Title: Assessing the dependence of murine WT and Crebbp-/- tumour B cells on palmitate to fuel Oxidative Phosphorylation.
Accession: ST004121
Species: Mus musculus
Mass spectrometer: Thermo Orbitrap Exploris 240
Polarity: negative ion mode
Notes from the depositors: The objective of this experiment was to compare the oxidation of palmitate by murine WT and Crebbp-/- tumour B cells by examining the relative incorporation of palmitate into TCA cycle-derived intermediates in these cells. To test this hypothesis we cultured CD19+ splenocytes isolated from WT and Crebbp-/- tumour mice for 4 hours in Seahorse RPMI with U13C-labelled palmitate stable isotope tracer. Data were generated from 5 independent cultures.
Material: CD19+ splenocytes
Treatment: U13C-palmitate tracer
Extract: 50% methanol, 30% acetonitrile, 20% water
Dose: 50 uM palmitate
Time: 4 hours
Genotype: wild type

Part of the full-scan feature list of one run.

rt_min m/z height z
16.61 90.971 4.8e5 -
16.64 94.993 4.1e5 -
16.64 118.952 3.8e4 -
16.66 73.030 4.0e5 -
16.71 94.993 4.4e5 -
16.73 195.906 1.5e5 -
16.73 272.883 8.0e4 -
16.74 165.058 7.3e4 -
16.76 254.919 1.4e5 -
16.76 194.952 1.3e5 -
16.79 195.906 2.0e5 -
16.79 162.960 1.7e5 -
16.79 272.883 8.8e4 -
16.83 73.030 3.9e5 -
16.84 90.971 4.8e5 -
16.89 195.906 2.5e5 -
16.89 117.929 1.1e5 -
16.89 272.883 9.5e4 -
16.89 192.911 6.8e4 -
16.93 94.993 4.4e5 -
16.94 80.965 7.0e5 -
16.96 74.025 1.2e5 -
16.96 332.896 3.8e4 -
17.02 74.025 1.1e5 -
17.02 165.058 7.2e4 -
17.02 354.878 5.2e4 -
17.04 314.886 7.7e4 -
17.04 258.891 4.7e4 -
17.06 73.030 4.2e5 -
17.11 90.971 5.0e5 -
17.11 208.954 3.8e4 -
17.17 73.030 4.1e5 -
17.19 156.943 2.2e5 -
17.21 96.970 4.4e5 -
17.21 296.883 3.9e4 -
17.26 74.025 1.3e5 -
17.29 169.098 4.1e5 -
17.32 94.993 4.5e5 -
17.32 162.960 1.2e5 -
17.34 80.965 7.1e5 -
